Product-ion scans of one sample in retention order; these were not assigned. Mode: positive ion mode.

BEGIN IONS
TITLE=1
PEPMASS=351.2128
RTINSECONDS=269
125.098 10
143.110 13
165.091 11
206.137 11
230.139 10
267.208 11
272.174 11
289.177 14
298.051 11
303.125 10
303.185 11
315.208 11
349.202 29
351.212 100
END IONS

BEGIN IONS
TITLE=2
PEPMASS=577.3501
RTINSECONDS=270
165.127 7
187.150 7
189.158 7
207.174 7
271.171 80
272.175 13
289.182 100
290.193 8
311.167 12
361.214 7
539.349 8
559.362 7
575.315 21
575.363 11
END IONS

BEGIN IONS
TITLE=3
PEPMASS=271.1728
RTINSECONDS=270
91.049 3
93.068 5
109.094 3
121.100 8
123.079 4
189.164 12
190.167 3
195.131 5
224.163 4
235.134 3
253.160 6
254.167 3
255.160 7
271.171 100
END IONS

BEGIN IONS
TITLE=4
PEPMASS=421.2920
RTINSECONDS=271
162.106 11
165.089 12
167.065 11
171.138 11
207.096 12
221.114 12
235.137 11
293.104 12
319.188 10
333.163 10
361.166 11
402.192 13
419.241 54
421.286 100
END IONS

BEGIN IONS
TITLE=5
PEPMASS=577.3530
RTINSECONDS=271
119.083 13
123.080 26
237.114 11
271.174 47
289.184 100
309.206 11
311.168 15
379.209 14
385.217 16
391.199 11
426.236 10
539.247 10
575.314 31
575.363 20
END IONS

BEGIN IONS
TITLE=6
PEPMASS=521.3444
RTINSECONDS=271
127.078 9
155.106 17
165.088 8
165.124 10
167.069 11
211.072 11
227.157 11
271.168 8
311.163 13
383.167 10
469.283 9
518.271 10
519.325 64
521.344 100
END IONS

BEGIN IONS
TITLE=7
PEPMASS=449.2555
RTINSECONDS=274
99.080 9
109.100 13
165.089 9
184.072 9
184.145 9
236.131 9
241.145 9
251.164 18
351.210 9
413.260 13
431.258 12
447.235 10
447.267 14
449.259 100
END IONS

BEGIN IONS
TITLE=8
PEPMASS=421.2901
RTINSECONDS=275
95.048 11
111.082 14
167.115 11
169.085 10
233.114 13
237.162 10
240.231 34
280.210 12
401.250 12
403.278 15
404.257 11
419.236 41
419.275 49
421.292 100
END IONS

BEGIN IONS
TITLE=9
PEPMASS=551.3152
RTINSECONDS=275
165.089 22
167.070 18
167.106 26
179.107 27
335.188 61
377.190 20
393.237 20
433.224 17
504.269 18
533.310 26
549.282 33
549.326 40
549.375 76
551.314 100
END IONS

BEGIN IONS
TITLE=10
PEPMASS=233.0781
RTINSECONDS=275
113.068 93
163.071 96
178.075 100
END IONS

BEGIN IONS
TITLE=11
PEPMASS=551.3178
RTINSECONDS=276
163.112 15
279.152 13
333.200 16
335.179 48
336.180 21
377.201 14
433.221 18
493.269 14
517.310 13
533.307 20
548.388 17
549.305 54
549.377 66
551.317 100
END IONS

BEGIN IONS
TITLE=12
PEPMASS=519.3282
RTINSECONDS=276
85.065 11
127.075 12
143.108 11
164.084 16
209.159 11
243.158 20
257.109 11
281.152 11
391.175 14
391.223 11
503.340 11
517.252 18
517.312 50
519.330 100
END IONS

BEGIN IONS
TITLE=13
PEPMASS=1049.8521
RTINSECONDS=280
240.230 95
241.234 24
242.233 7
262.210 11
299.305 7
307.270 10
308.279 9
343.292 81
344.291 10
365.277 93
366.281 35
707.562 100
708.564 32
709.566 15
END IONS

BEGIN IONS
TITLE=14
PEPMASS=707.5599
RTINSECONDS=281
167.102 12
234.156 10
235.145 13
240.231 100
241.233 11
249.109 10
262.219 10
307.267 35
343.298 35
365.278 99
389.300 15
688.463 11
705.404 9
707.570 17
END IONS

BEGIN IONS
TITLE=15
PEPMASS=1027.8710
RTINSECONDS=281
123.081 4
186.071 4
207.061 9
240.230 100
241.233 12
330.228 4
343.294 100
343.720 4
344.296 21
365.271 4
377.134 4
618.377 4
685.582 13
686.571 10
END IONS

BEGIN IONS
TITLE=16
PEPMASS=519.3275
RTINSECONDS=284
155.105 23
159.086 26
175.113 23
178.086 22
184.074 24
201.093 29
205.164 21
208.127 25
263.162 23
267.198 31
279.112 29
443.276 26
517.298 27
519.327 100
END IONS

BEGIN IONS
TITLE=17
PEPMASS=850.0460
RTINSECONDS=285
207.069 5
215.142 5
227.923 5
228.911 5
236.965 5
319.931 8
391.940 4
563.968 6
564.966 7
655.977 5
675.985 18
808.001 100
809.008 26
850.052 34
END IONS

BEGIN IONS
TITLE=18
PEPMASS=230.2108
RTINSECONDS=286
77.077 8
87.043 7
155.143 7
171.100 5
212.203 10
213.198 10
228.126 3
230.209 100
END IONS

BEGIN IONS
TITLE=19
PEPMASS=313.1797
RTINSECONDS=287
95.083 9
125.092 10
126.102 9
136.120 8
149.061 30
180.121 8
207.104 14
235.154 8
259.200 8
275.196 8
277.213 20
278.240 11
296.146 8
313.181 100
END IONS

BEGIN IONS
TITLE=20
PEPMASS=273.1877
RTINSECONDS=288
117.053 11
119.081 4
135.114 4
141.085 5
149.132 5
168.068 5
191.189 3
200.153 3
211.143 7
239.159 4
256.158 4
258.127 4
271.276 4
273.186 100
END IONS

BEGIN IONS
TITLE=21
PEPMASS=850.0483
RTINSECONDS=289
240.241 4
245.932 5
299.925 7
342.219 4
451.949 7
472.961 4
475.248 5
563.964 10
655.963 5
675.984 9
808.002 100
809.000 12
809.993 5
850.053 28
END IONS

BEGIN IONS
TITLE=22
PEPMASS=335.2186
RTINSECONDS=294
109.065 44
109.098 23
123.084 22
127.073 22
129.108 26
134.104 27
135.080 23
171.136 73
205.122 31
211.196 28
241.197 24
249.145 23
333.200 31
335.215 100
END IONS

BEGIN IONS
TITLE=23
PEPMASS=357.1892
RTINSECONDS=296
99.079 8
113.070 13
127.076 9
231.138 7
254.244 87
261.186 9
279.198 8
299.157 7
301.215 7
312.254 7
321.230 7
341.254 7
355.288 6
357.186 100
END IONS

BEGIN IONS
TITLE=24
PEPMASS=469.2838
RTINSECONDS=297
101.059 39
105.072 39
167.102 38
171.132 63
184.100 36
213.106 50
225.147 38
257.154 35
269.172 40
433.334 43
449.255 40
452.287 41
453.307 60
467.252 100
END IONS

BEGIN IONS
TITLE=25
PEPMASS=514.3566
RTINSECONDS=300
111.080 8
117.094 8
137.094 9
143.105 13
163.114 8
171.135 100
172.137 13
207.138 8
333.654 9
374.246 8
497.334 20
498.334 17
499.325 8
514.352 58
END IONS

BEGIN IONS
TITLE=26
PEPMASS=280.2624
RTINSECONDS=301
106.065 6
137.054 8
139.111 6
170.186 6
189.164 9
250.253 12
259.106 7
261.143 6
261.224 8
261.251 6
263.186 7
263.254 6
278.251 10
280.260 100
END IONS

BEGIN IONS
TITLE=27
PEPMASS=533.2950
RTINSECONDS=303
107.086 45
118.080 45
143.108 49
149.095 40
149.130 36
155.105 36
179.101 45
267.119 36
278.198 47
319.169 41
515.301 39
517.321 93
531.294 100
531.382 66
END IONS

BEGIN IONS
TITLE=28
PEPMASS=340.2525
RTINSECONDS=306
95.085 51
99.076 50
109.098 65
165.123 64
193.161 65
207.144 64
213.149 61
220.184 58
257.188 64
275.192 76
295.226 64
321.194 56
323.252 100
338.206 50
END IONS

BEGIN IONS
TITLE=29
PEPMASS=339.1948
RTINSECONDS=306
95.083 20
105.071 18
107.087 15
113.098 16
165.126 17
249.107 15
291.199 19
295.223 20
321.249 20
323.258 16
337.099 17
337.218 15
337.236 17
339.199 100
END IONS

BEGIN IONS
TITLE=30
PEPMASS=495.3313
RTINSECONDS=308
107.083 100
151.115 48
153.127 27
163.109 33
167.109 34
187.112 30
217.216 36
227.165 35
239.160 28
246.170 30
441.293 39
477.284 55
477.328 36
493.307 38
END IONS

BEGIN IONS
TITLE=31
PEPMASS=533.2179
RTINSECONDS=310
95.052 23
139.155 16
141.093 19
163.111 21
167.073 26
168.078 17
173.132 42
197.072 18
223.128 18
245.139 16
295.132 32
495.345 17
531.247 17
533.216 100
END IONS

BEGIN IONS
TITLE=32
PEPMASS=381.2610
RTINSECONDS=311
99.076 10
127.075 15
144.109 9
175.110 11
185.129 11
189.125 9
193.159 15
209.116 11
237.135 10
263.206 11
361.267 10
363.281 9
379.256 9
381.259 100
END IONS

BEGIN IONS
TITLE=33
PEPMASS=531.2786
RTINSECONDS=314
101.062 25
119.090 100
135.080 25
179.101 26
263.125 41
265.148 23
275.255 25
347.195 27
416.209 29
459.375 24
515.306 32
529.276 32
529.314 31
529.343 40
END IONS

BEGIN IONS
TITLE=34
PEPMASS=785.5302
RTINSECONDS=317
95.082 24
123.050 21
183.098 25
185.116 21
211.202 21
230.155 22
268.260 75
290.178 22
341.193 26
341.258 22
371.325 100
372.332 41
618.360 24
743.476 23
END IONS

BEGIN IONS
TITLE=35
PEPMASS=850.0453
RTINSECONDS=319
248.914 6
297.918 3
299.165 5
340.929 4
388.985 5
543.964 4
563.961 7
583.971 4
675.977 15
677.973 4
807.998 100
809.012 11
810.004 5
850.043 39
END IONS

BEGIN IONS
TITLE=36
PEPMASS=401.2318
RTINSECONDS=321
107.071 98
127.109 19
163.079 16
173.136 16
191.107 17
261.241 100
262.244 23
296.150 22
322.294 22
341.199 28
379.184 18
385.272 17
397.192 16
399.147 17
END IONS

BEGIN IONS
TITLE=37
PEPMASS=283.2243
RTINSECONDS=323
95.084 16
97.079 14
169.120 12
179.145 11
181.962 22
209.200 11
229.163 22
243.227 10
251.201 16
264.176 12
265.176 17
265.217 9
266.146 11
283.223 100
END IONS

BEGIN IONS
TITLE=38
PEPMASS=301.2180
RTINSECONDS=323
95.082 3
97.068 3
97.099 3
98.105 6
100.048 3
105.070 3
111.084 3
113.096 3
135.075 3
147.119 3
183.114 3
271.170 3
282.277 10
301.219 100
END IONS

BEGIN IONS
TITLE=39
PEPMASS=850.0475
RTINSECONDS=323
228.910 4
250.130 3
299.170 4
319.926 4
359.941 6
431.946 7
543.970 4
635.975 5
655.964 6
675.975 18
808.000 100
808.997 26
810.002 5
850.052 47
END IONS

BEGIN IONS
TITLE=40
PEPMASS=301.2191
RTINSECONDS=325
89.040 10
97.101 6
109.105 7
117.051 12
161.126 6
167.108 10
179.009 7
195.113 6
254.169 10
264.267 7
273.221 15
282.286 9
299.212 6
301.220 100
END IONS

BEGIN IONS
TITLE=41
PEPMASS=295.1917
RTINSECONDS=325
109.098 28
126.064 33
151.113 46
182.165 37
189.119 31
197.119 33
209.159 23
221.049 28
230.180 32
237.154 26
237.189 33
255.204 20
277.214 80
293.210 100
END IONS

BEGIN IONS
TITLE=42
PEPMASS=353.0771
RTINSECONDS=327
145.093 22
175.111 23
179.127 23
185.132 22
187.119 24
187.146 27
208.129 26
211.097 29
231.149 22
253.181 21
305.177 24
310.176 25
337.239 32
353.077 100
END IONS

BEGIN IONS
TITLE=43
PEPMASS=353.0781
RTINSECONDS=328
125.098 38
149.091 20
175.109 35
183.099 28
197.120 35
204.069 29
231.138 30
243.218 31
244.214 23
261.230 23
263.126 28
300.025 24
335.256 23
353.078 100
END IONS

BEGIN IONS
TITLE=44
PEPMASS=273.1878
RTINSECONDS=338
101.054 5
109.101 12
111.115 14
125.091 9
141.129 14
165.200 4
183.175 13
195.175 7
213.106 9
215.119 10
254.202 9
255.181 10
273.188 100
END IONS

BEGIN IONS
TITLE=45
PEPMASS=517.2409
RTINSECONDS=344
133.085 8
147.114 4
243.230 8
283.173 7
284.178 3
287.259 4
397.292 4
437.289 4
437.344 69
438.347 14
459.286 4
515.295 3
515.327 5
517.241 100
END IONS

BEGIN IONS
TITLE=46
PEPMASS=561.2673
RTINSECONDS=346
133.086 6
177.111 3
221.137 1
239.092 2
283.171 2
287.254 2
291.199 1
327.201 7
441.319 8
442.324 2
481.373 28
482.374 7
559.320 4
561.267 100
END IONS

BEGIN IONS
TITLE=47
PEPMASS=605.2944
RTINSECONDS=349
133.085 11
177.111 6
221.133 3
243.230 7
283.175 2
331.187 2
331.292 2
371.228 7
485.344 7
525.398 54
526.404 15
527.405 6
603.389 3
605.294 100
END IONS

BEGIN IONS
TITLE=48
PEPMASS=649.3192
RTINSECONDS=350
133.085 3
177.109 3
221.136 4
227.175 3
239.085 4
287.262 5
297.242 5
415.255 4
529.367 6
530.365 3
569.427 46
570.424 14
571.424 4
649.320 100
END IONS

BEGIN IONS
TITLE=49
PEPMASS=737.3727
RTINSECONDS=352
143.111 7
151.081 9
175.096 12
263.164 8
311.225 8
341.261 25
342.225 9
421.222 19
485.263 8
617.424 8
657.473 37
658.479 8
659.486 9
737.371 100
END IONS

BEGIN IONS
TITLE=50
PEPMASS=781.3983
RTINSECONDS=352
175.105 4
211.126 4
296.299 4
367.225 4
379.234 5
415.196 4
415.252 4
451.267 5
525.404 4
661.451 5
662.463 5
701.509 36
702.494 7
781.402 100
END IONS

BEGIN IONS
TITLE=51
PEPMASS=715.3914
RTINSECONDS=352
177.139 8
341.197 6
341.266 10
369.251 7
421.344 26
443.203 20
443.314 8
444.217 13
597.402 7
627.384 7
635.430 100
636.438 49
637.451 8
715.393 9
END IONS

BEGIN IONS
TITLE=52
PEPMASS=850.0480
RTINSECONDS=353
227.924 4
236.958 5
245.936 5
399.357 4
543.963 8
563.971 5
655.987 6
675.973 9
767.515 26
768.525 12
769.503 4
808.005 100
809.005 13
850.053 38
END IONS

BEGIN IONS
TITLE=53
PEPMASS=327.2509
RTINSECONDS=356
85.027 31
113.101 43
117.055 100
171.006 28
171.119 34
173.131 33
183.140 34
191.138 26
191.184 33
221.194 37
237.192 28
237.207 26
309.223 36
325.216 28
END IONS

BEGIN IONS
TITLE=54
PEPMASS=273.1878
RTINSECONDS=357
81.069 5
95.087 5
96.088 10
121.099 3
123.116 5
152.145 3
170.129 4
189.165 3
193.197 4
194.193 3
217.195 4
256.182 4
271.227 10
273.188 100
END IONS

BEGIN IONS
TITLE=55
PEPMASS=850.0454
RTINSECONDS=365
161.095 6
212.916 7
245.929 8
255.232 20
279.192 7
343.236 6
431.947 6
543.951 16
675.977 15
807.989 100
808.995 9
809.057 6
848.514 6
850.043 42
END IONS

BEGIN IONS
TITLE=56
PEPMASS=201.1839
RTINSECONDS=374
89.059 9
97.064 7
97.101 3
103.075 6
109.099 8
141.091 3
163.071 3
163.155 4
165.163 5
173.110 3
181.159 3
183.073 4
183.103 4
201.182 100
END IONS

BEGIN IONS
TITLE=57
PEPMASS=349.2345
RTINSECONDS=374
120.078 4
138.091 3
145.102 4
169.112 3
183.106 5
193.122 4
248.201 4
250.151 4
252.164 5
289.226 3
306.222 4
324.233 5
333.303 5
349.233 100
END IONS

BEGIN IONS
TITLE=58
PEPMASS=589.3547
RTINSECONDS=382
133.085 2
169.127 2
251.093 2
251.159 2
290.148 2
334.158 2
377.214 2
407.191 6
419.284 2
495.222 2
531.357 11
532.339 4
587.393 2
589.353 100
END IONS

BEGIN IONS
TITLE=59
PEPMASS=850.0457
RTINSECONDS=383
234.960 7
245.931 4
291.198 6
432.927 4
563.963 6
583.977 4
655.981 6
675.985 19
807.999 100
809.000 14
847.513 6
848.478 5
848.532 4
850.044 31
END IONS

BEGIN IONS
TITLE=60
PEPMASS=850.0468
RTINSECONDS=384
118.085 4
128.080 5
248.916 6
344.937 4
409.239 5
521.336 4
543.302 5
543.963 6
563.966 15
675.983 13
808.001 100
809.002 15
809.992 4
850.045 26
END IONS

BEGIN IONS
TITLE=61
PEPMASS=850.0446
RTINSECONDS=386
121.100 6
131.109 6
319.928 6
324.328 5
377.195 5
527.391 7
563.974 6
583.982 5
655.980 10
675.981 17
676.973 7
807.997 100
809.007 11
847.519 6
END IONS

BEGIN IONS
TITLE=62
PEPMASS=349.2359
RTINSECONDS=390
89.043 8
123.119 7
177.134 10
199.133 7
274.220 7
298.171 8
307.236 11
311.265 8
315.241 19
316.237 19
331.170 8
347.217 56
347.261 29
349.234 100
END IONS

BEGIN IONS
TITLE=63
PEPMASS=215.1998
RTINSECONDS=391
95.083 6
97.067 5
97.105 5
98.111 7
101.063 4
103.074 5
109.099 9
112.118 5
117.091 15
121.097 7
123.107 6
124.114 5
177.160 4
215.198 100
END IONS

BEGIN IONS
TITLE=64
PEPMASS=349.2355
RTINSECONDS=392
109.096 6
119.090 9
177.161 5
193.025 6
204.128 6
261.196 5
315.235 28
316.237 9
329.245 6
329.290 6
333.274 5
347.222 65
347.254 32
349.235 100
END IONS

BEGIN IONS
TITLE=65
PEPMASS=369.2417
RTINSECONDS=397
183.112 5
193.119 4
199.066 5
239.176 4
263.232 5
275.124 5
293.262 5
305.248 7
323.264 6
333.280 5
334.236 7
353.269 5
367.277 5
369.241 100
END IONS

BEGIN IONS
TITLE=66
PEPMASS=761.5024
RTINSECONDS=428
137.129 1
297.221 1
335.232 1
339.285 4
361.240 1
419.236 2
441.222 2
677.487 2
678.481 5
679.479 2
727.495 1
759.450 2
759.519 1
761.501 100
END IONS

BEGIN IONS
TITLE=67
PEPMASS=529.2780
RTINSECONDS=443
89.058 2
133.088 2
177.113 5
239.148 12
240.153 2
319.226 4
405.342 2
409.327 5
449.382 34
450.384 14
451.385 4
508.420 2
527.356 3
529.275 100
END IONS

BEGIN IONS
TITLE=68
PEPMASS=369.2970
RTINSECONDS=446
79.054 3
97.100 2
115.074 2
118.100 2
148.119 2
149.134 2
158.107 2
161.127 3
183.114 2
263.235 2
309.277 2
367.280 35
367.334 8
369.295 100
END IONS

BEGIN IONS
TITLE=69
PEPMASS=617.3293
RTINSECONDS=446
239.086 1
243.116 1
317.173 1
319.186 1
337.102 1
337.267 1
497.380 7
498.390 2
513.378 1
537.372 1
537.408 1
538.372 1
614.422 1
617.329 100
END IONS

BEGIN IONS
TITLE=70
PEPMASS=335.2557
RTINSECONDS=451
95.085 3
135.114 4
137.132 2
211.134 3
245.170 3
271.165 5
277.151 3
277.260 3
291.225 2
317.151 2
333.170 3
333.247 4
333.355 2
335.253 100
END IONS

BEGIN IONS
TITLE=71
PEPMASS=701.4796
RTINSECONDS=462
136.063 1
159.122 1
165.086 1
184.071 1
186.082 1
200.151 1
389.185 1
419.232 1
420.239 1
475.348 1
697.530 1
698.544 1
699.461 1
701.482 100
END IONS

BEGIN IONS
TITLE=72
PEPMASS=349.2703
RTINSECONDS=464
119.081 3
125.128 2
170.125 2
197.161 2
203.192 3
205.183 2
223.125 2
247.234 2
291.230 2
305.240 1
329.167 2
333.275 2
347.253 3
349.271 100
END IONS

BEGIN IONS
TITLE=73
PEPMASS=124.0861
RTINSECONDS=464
106.069 5
124.085 100
END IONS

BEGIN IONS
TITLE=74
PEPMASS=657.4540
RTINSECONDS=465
181.076 1
239.128 1
279.157 1
329.295 1
333.169 1
345.243 1
347.256 1
375.202 2
440.372 2
505.378 1
654.510 1
655.448 4
655.517 3
657.453 100
END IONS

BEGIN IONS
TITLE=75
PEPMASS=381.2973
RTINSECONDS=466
97.063 10
109.064 6
109.097 4
141.095 4
164.077 5
169.015 4
189.006 13
203.018 4
341.195 4
357.192 6
365.321 5
379.281 19
379.322 6
381.295 100
END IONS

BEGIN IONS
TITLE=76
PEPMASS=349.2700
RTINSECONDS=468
161.136 3
173.095 3
203.108 5
213.219 4
253.201 2
261.141 2
306.246 2
328.026 4
331.218 2
333.239 3
347.255 6
347.284 3
349.270 100
END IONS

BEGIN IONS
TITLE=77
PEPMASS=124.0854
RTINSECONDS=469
107.061 2
124.087 100
END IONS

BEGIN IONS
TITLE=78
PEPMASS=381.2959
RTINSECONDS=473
109.099 21
125.097 7
129.092 10
178.097 8
179.071 8
188.097 12
215.187 8
223.205 5
237.224 8
338.268 5
347.280 8
365.304 24
379.278 6
381.293 100
END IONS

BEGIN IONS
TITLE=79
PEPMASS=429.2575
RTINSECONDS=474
95.085 5
97.099 4
99.043 5
123.081 5
153.090 6
177.162 6
199.146 4
383.379 4
395.368 6
413.375 23
426.336 5
427.318 12
427.379 7
429.260 100
END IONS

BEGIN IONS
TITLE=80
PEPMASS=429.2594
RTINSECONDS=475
113.061 4
119.086 5
158.108 6
177.128 4
205.164 5
209.132 5
311.141 5
339.187 5
345.335 6
367.237 5
412.884 4
413.372 18
427.300 12
429.258 100
END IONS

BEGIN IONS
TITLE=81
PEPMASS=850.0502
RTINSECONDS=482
181.119 12
190.124 12
267.157 13
297.214 15
441.266 13
471.998 12
486.248 12
523.966 19
675.954 12
675.990 25
676.974 12
807.997 100
809.002 22
850.044 45
END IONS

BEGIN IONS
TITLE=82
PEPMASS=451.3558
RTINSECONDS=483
109.100 22
121.099 21
139.110 22
170.117 23
176.149 28
187.150 69
189.165 21
190.165 37
199.146 27
201.164 37
203.181 41
433.377 22
449.323 31
451.350 100
END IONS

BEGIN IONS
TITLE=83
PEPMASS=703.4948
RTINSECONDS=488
123.042 4
155.106 3
175.145 3
184.075 4
203.098 3
276.151 3
279.026 3
387.257 3
401.220 4
427.332 3
570.456 3
701.388 4
701.476 8
703.495 100
END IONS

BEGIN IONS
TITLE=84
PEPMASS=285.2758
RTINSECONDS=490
95.085 14
98.065 20
101.059 26
102.084 20
103.076 21
137.092 22
139.108 12
189.073 24
210.159 15
241.242 11
261.887 3
267.235 14
283.150 10
285.273 100
END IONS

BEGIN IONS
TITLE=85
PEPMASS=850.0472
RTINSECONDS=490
183.098 12
227.923 18
236.950 11
290.159 10
309.135 10
455.272 17
543.950 10
645.993 10
675.991 19
808.013 100
808.997 21
810.019 12
847.572 12
850.041 49
END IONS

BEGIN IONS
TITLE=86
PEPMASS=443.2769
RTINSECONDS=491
159.106 4
165.163 4
183.147 5
185.120 5
187.141 6
195.179 4
208.101 5
235.168 6
242.215 4
339.326 4
343.193 5
441.298 7
441.373 17
443.278 100
END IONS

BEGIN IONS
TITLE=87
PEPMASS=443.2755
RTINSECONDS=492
113.024 3
113.123 3
123.117 3
133.098 3
139.115 3
147.115 4
148.116 3
177.125 3
189.168 3
263.231 3
279.235 3
385.305 3
441.374 4
443.275 100
END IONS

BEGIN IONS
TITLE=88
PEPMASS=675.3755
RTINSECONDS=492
93.069 5
128.078 4
175.131 11
176.137 4
255.127 4
283.113 5
291.218 6
311.120 6
321.253 5
419.241 8
555.423 9
556.425 5
673.462 10
675.371 100
END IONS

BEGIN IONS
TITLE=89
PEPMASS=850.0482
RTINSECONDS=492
141.094 9
175.128 8
192.187 9
231.133 8
403.167 12
429.938 11
431.949 9
655.974 9
675.986 28
749.535 9
808.008 100
808.997 17
847.578 16
850.051 22
END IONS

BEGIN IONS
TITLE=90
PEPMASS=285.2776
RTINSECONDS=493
97.098 4
149.135 11
171.160 5
187.180 8
233.212 4
243.125 8
243.240 6
267.267 6
272.237 11
285.274 100
END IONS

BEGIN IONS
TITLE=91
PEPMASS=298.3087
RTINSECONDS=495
97.098 7
127.148 6
135.119 4
226.214 4
229.216 6
238.111 4
239.270 3
257.247 22
264.237 3
298.307 100
END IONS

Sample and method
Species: Homo sapiens
MS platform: maXis
Preparation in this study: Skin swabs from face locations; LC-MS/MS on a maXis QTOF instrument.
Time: day 1, 4 hours after first use
Treatment: Colgate facial cleanser
Material: facial skin swab
Title: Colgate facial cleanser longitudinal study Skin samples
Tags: Facial cleanser, skin, temporal
